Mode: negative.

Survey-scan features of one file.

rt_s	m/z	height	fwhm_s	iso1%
43	500.922	3.1e2	3	-
43	502.923	2.4e2	3	-
43	388.941	1.3e2	3	-
43	630.879	1.3e2	3	-
43	130.976	7.7e1	3	-
43	728.879	6.8e1	2	-
43	519.891	5.8e1	3	-
43	272.959	6.7e2	4	-
43	288.938	3.7e2	4	21
43	516.899	2.6e2	4	46
43	402.920	2.5e2	3	-
43	273.964	2.4e2	4	-
43	174.957	2.2e2	4	-
43	386.943	2.2e2	3	-
43	501.926	1.9e2	3	-
43	387.944	1.1e2	3	-
43	616.901	1.0e2	3	-
43	532.876	9.8e1	3	-
43	404.918	9.7e1	4	-
43	632.877	9.4e1	3	-
43	504.911	9.2e1	3	-
43	631.887	8.5e1	3	-
43	615.909	8.5e1	3	-
43	744.858	7.6e1	3	-
43	646.861	5.7e1	4	-
43	760.845	5.6e1	3	-
44	114.988	3.0e2	5	-
44	274.957	2.5e2	4	-
44	115.991	5.1e1	5	-
44	304.917	6.1e1	3	-
44	116.987	5.6e1	4	-
46	242.941	6.8e2	2	-
46	158.978	6.8e2	6	19
46	326.906	5.6e2	2	-
46	410.866	4.7e2	2	-
46	328.904	1.8e2	2	-
46	412.869	1.8e2	2	-
47	380.845	1.1e3	2	-
47	548.769	9.4e2	2	-
47	464.807	8.3e2	3	-
47	632.730	7.4e2	2	-
47	800.655	6.6e2	2	-
47	716.692	6.5e2	2	-
47	884.619	4.9e2	2	-
47	212.922	4.7e2	4	-
47	550.769	4.4e2	3	-
47	802.657	4.3e2	2	-
47	718.692	4.1e2	2	-
47	634.733	3.9e2	3	-
47	886.623	3.5e2	2	-
47	968.581	3.5e2	3	-
47	382.846	3.5e2	3	-
47	466.807	3.4e2	3	-
47	298.885	3.2e2	4	-
47	1052.541	3.1e2	2	-
47	1138.508	3.1e2	3	-
47	1054.547	2.9e2	2	-
47	112.987	1.5e2	4	-
47	280.911	1.2e2	3	-
47	364.874	1.1e2	2	-
47	1472.351	1.0e2	2	-
47	616.761	8.8e1	2	-
47	971.581	6.1e1	4	-
47	214.924	7.3e1	3	-
48	806.612	8.8e2	2	-
48	808.611	7.0e2	2	-
48	722.651	5.9e2	2	-
48	638.687	5.6e2	2	-
48	476.726	3.4e2	2	-
48	472.762	3.2e2	2	-
48	810.611	2.4e2	2	-
48	128.958	2.7e3	4	3
48	430.950	1.1e2	3	-
48	598.876	1.1e2	2	-
49	257.068	4.4e2	3	-
49	706.670	1.1e2	2	-
49	173.103	8.6e2	2	-
49	131.081	3.0e2	2	-
50	131.046	5.9e2	2	-
50	145.060	1.2e3	2	-
50	108.904	3.9e2	2	-
50	127.051	2.5e2	2	-
50	333.061	1.8e2	5	-
51	245.046	4.1e2	5	-
51	208.059	3.3e2	2	-
51	135.922	2.3e2	2	-
51	128.036	1.1e2	4	-
51	162.939	1.3e3	2	-
51	146.047	3.2e2	3	-
51	195.051	2.0e2	3	-
51	434.808	7.9e1	2	-
52	259.026	1.1e2	5	-
52	102.056	9.1e1	3	-
52	107.994	5.7e1	4	-
53	603.012	1.8e2	5	-
54	513.123	2.2e2	2	20
54	478.146	1.7e2	3	-
54	135.030	1.7e2	3	-
54	453.125	6.0e1	2	-
55	316.742	1.5e2	3	-
